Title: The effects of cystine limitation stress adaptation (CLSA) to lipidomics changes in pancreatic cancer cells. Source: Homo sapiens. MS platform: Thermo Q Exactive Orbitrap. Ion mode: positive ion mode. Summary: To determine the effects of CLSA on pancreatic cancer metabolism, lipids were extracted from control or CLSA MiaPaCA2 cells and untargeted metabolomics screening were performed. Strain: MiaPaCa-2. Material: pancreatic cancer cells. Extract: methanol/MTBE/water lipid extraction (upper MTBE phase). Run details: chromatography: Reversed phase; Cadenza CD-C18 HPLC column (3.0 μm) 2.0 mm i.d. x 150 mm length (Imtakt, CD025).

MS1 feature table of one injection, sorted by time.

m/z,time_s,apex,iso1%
305.3034,219,9.3e5,-
271.2268,219,5.1e5,-
186.1126,219,3.9e5,-
569.5001,219,3.5e5,-
288.1746,222,2.2e6,25
414.3215,222,9.4e5,-
458.3477,222,8.5e5,-
349.2051,222,3.4e5,-
326.3781,224,1.7e6,-
370.2951,227,1.5e6,22
316.2846,227,1.1e6,-
256.2635,227,8.7e5,-
412.3422,227,7.1e5,-
318.2639,227,4.9e5,-
546.3598,227,3.9e5,-
406.2437,229,1.6e6,-
350.2173,229,1.1e6,-
299.2581,229,9.1e5,-
400.3786,229,8.0e5,-
282.2792,229,7.3e5,-
358.3315,229,7.2e5,-
386.3628,229,7.2e5,-
454.3892,229,4.9e5,-
330.3001,229,4.3e5,-
326.2689,231,1.6e6,-
408.2961,231,6.6e5,-
366.3212,231,5.5e5,-
264.1443,231,5.1e5,-
285.2424,231,4.6e5,-
442.3891,231,3.7e5,-
450.3579,231,3.7e5,-
262.1286,231,3.5e5,-
300.2897,234,4.6e6,20
281.2951,234,2.9e6,23
422.2900,234,7.6e5,-
305.2686,234,5.6e5,-
506.3846,234,5.4e5,-
411.3663,234,4.4e5,-
322.2952,236,3.5e6,16
171.1016,236,8.5e5,-
302.2690,236,8.4e5,-
368.3160,236,7.5e5,-
344.3159,236,6.1e5,-
382.3315,236,5.3e5,-
364.3418,236,5.0e5,-
392.3733,236,3.9e5,-
456.4047,236,3.6e5,-
466.3292,239,2.8e6,28
486.4155,239,1.4e6,-
228.2323,239,1.1e6,-
458.3841,239,6.3e5,-
328.3210,239,5.5e5,-
279.2795,239,4.7e5,-
428.3009,239,3.6e5,-
402.3214,242,2.7e6,30
472.3999,242,7.7e5,-
444.3685,242,7.3e5,-
278.2690,242,6.2e5,-
366.2487,242,5.7e5,-
508.3398,242,4.6e5,-
430.2437,242,3.4e5,-
363.2211,245,1.0e6,-
518.3329,245,8.9e5,-
404.2280,245,8.2e5,-
480.3171,245,6.3e5,-
477.3254,245,5.1e5,-
409.2265,245,4.7e5,-
393.2676,245,4.3e5,-
394.2802,245,4.2e5,-
422.3115,245,4.0e5,-
576.3744,245,3.9e5,-
516.3169,245,3.8e5,-
416.2283,245,3.8e5,-
608.3642,245,3.4e5,-
610.3794,245,3.4e5,-
380.2280,248,1.9e6,18
410.3629,248,1.6e6,-
448.2546,248,8.8e5,-
454.2651,248,6.2e5,-
438.2703,248,6.0e5,-
295.1152,248,5.9e5,-
308.1703,248,5.9e5,-
449.2943,248,5.9e5,-
341.1573,248,5.5e5,-
294.1547,248,5.5e5,-
338.1809,248,5.5e5,-
490.2649,248,5.4e5,-
182.9853,248,5.4e5,-
413.1784,248,5.4e5,-
420.2229,248,5.3e5,-
534.3636,248,5.2e5,-
526.2863,248,4.9e5,-
464.2491,248,4.9e5,-
508.2755,248,4.8e5,-
271.1153,248,4.7e5,-
598.4889,248,4.7e5,-
521.3517,248,4.5e5,-
167.1067,248,4.5e5,-
338.2172,248,4.4e5,-
318.1548,248,4.4e5,-
